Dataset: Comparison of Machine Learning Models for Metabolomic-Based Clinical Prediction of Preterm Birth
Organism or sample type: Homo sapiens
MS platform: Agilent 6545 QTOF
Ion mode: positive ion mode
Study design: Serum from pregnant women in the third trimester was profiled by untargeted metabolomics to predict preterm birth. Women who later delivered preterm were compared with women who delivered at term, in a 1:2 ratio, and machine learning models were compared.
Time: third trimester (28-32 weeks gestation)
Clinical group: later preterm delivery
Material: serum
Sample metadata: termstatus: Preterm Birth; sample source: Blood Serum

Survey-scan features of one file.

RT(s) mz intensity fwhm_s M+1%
238 214.180 4.3e2 3 -
239 589.319 2.3e3 7 30
239 183.063 1.1e3 4 -
239 499.251 1.1e3 4 36
239 529.293 1.0e3 15 -
239 543.278 9.7e2 11 35
239 612.335 6.0e2 20 -
239 501.267 6.0e2 17 -
239 686.372 5.6e2 6 -
239 154.086 4.5e2 4 -
239 478.251 1.3e3 6 28
239 654.346 1.2e3 5 35
239 210.044 4.8e2 8 -
239 548.292 4.5e2 8 -
239 69.994 4.2e2 15 -
240 388.220 1.9e3 3 20
240 151.073 1.3e3 4 -
240 559.309 1.9e3 5 26
240 154.050 1.4e3 3 -
240 764.430 9.1e2 5 -
240 701.390 7.1e2 15 -
240 215.023 5.8e2 8 -
240 189.014 5.7e2 3 -
240 427.230 5.6e2 4 -
240 631.330 4.2e2 7 -
240 158.048 1.9e3 4 -
240 137.535 1.2e3 3 -
240 728.382 1.0e3 6 40
240 601.319 9.3e2 4 33
240 305.148 6.8e2 4 -
240 192.100 6.4e2 11 -
240 557.293 6.3e2 18 -
240 335.157 5.7e2 3 -
240 199.057 5.6e2 6 -
240 915.502 5.6e2 4 50
240 444.245 4.5e2 20 -
240 603.334 4.4e2 8 -
241 263.137 4.4e2 3 -
241 390.248 2.3e3 3 -
241 386.204 1.5e3 15 23
241 363.161 1.3e3 4 -
241 245.185 1.0e3 3 -
241 113.096 6.0e2 3 -
241 307.162 4.9e2 6 -
241 301.151 5.0e2 5 -
242 700.387 2.0e3 12 -
242 255.120 1.5e3 9 -
242 147.031 8.2e2 66 -
242 504.267 4.6e2 16 -
242 317.155 5.6e2 7 -
243 180.100 1.3e3 6 -
243 616.368 9.7e2 13 -
243 190.084 6.9e2 4 -
243 251.088 5.5e2 5 -
243 212.097 4.4e2 11 -
243 167.068 1.7e3 3 -
243 667.377 8.7e2 5 -
243 196.058 7.7e2 3 -
243 536.270 6.3e2 3 -
243 169.084 4.7e2 9 -
244 542.301 1.3e3 20 -
244 213.073 8.6e2 3 -
244 202.085 4.5e2 3 -
244 264.157 4.3e2 3 -
244 463.289 7.4e2 8 -
244 260.185 6.3e2 3 -
244 525.283 5.6e2 10 -
244 294.167 5.1e2 3 -
244 224.164 5.0e2 4 -
244 97.065 6.0e2 8 -
244 167.013 4.4e2 60 -
245 185.079 2.8e3 4 -
245 100.076 1.7e3 10 -
245 524.283 1.2e3 8 33
245 165.049 7.0e2 3 -
245 308.688 6.0e2 13 -
245 331.135 5.4e2 2 -
245 211.058 4.2e2 3 -
245 366.237 2.8e3 3 20
245 207.063 4.6e2 11 -
246 275.080 1.5e3 5 -
246 191.128 6.7e2 5 -
246 243.120 1.9e3 5 -
246 259.115 1.8e3 5 -
246 594.325 1.5e3 15 37
246 90.507 8.5e2 141 -
246 88.510 4.7e2 5 -
246 115.041 1.1e3 5 -
246 189.014 4.5e2 2 -
246 414.199 4.5e2 5 -
246 95.086 4.5e2 11 -
247 640.360 1.5e3 15 25
247 335.658 4.5e2 5 -
247 317.206 2.4e3 3 15
247 255.084 1.1e3 4 -
247 289.125 9.7e2 4 -
247 398.204 6.4e2 11 -
247 441.246 1.2e3 6 -
247 215.091 5.1e2 6 -
247 632.363 5.0e2 9 -
248 264.125 7.4e2 4 -
248 289.152 9.0e2 20 -
248 116.550 5.1e2 2 -
248 295.078 4.6e2 5 -
248 202.084 1.9e3 3 -
248 126.091 4.3e2 4 -
249 186.068 2.5e3 3 -
249 141.091 5.3e2 4 -
249 227.125 5.1e2 14 -
249 163.073 1.5e3 3 -
249 188.066 7.6e2 4 -
249 371.227 4.4e2 3 -
249 203.138 4.4e2 3 -
249 241.104 2.4e3 5 15
249 201.110 8.5e2 4 -
250 271.115 1.0e3 7 -
250 263.138 9.4e2 4 -
250 267.168 5.9e2 4 -
250 221.128 1.1e3 3 -
250 189.050 6.8e2 3 -
250 237.158 4.5e2 4 -
250 253.154 8.8e2 3 -
250 753.449 8.1e2 2 -
250 195.063 4.4e2 3 -
250 524.780 4.4e2 4 -
250 172.550 4.2e2 4 -
251 509.272 7.1e2 17 -
251 152.036 6.7e2 4 -
251 446.226 6.5e2 5 -
251 202.597 6.2e2 3 -
251 322.212 4.8e2 6 -
251 309.082 4.5e2 3 -
251 213.073 1.8e3 3 -
251 200.164 8.9e2 3 -
251 113.986 5.3e2 2 -
251 202.047 2.7e3 3 12
251 333.149 1.5e3 4 -
251 155.013 9.0e2 3 -
251 218.012 7.1e2 3 -
251 839.450 6.0e2 11 56
251 275.138 5.7e2 4 -
251 165.052 5.2e2 3 -
251 310.060 4.2e2 3 -
252 626.351 2.3e3 17 33
252 224.029 1.9e3 3 -
252 114.128 1.6e3 3 -
252 472.241 5.7e2 7 -
252 372.497 9.6e2 3 53
252 550.260 9.1e2 3 47
252 345.179 1.1e3 3 -
252 77.039 5.2e2 3 -
253 197.115 1.0e3 5 -
253 291.168 1.3e3 6 -
253 407.188 7.3e2 4 -
253 117.091 5.9e2 5 -
253 345.082 4.6e2 5 -
253 350.206 4.4e2 5 -
253 364.222 9.5e2 13 -
253 213.012 8.0e2 3 -
253 654.371 4.7e2 4 -
253 210.170 4.3e2 5 -
254 116.550 6.1e2 6 -
254 136.563 5.1e2 6 -
254 231.099 4.7e2 6 -
254 269.135 9.7e2 4 -
254 148.562 9.2e2 3 -
254 301.095 5.7e2 3 -
254 752.433 4.7e2 12 -
254 123.081 1.1e3 5 -
254 402.863 1.0e3 3 71
254 362.240 7.8e2 3 -
254 287.146 7.3e2 4 -
255 811.455 2.6e3 9 37
255 415.512 2.1e3 3 63
255 614.781 1.9e3 3 59
255 311.886 9.9e2 3 -
255 610.320 8.5e2 5 -
255 622.763 7.8e2 3 62
255 312.137 7.1e2 3 -
255 513.303 6.0e2 3 -
255 625.770 5.9e2 3 58
255 778.445 5.6e2 9 -
255 659.360 5.4e2 8 -
255 769.435 4.8e2 11 -
255 635.351 1.6e3 6 -
255 217.098 9.6e2 3 -
255 797.440 6.6e2 4 -
255 294.085 6.1e2 7 -
255 229.104 2.4e3 9 -
255 278.099 1.1e3 6 -
255 353.491 1.1e3 3 61
255 420.835 6.0e2 3 56
255 580.314 4.7e2 10 67
255 253.141 4.6e2 5 -
256 361.152 1.9e3 5 17
256 521.749 9.2e2 3 57
256 207.063 7.9e2 5 -
256 723.403 7.2e2 10 48
256 950.517 6.3e2 11 54
256 694.790 5.4e2 2 65
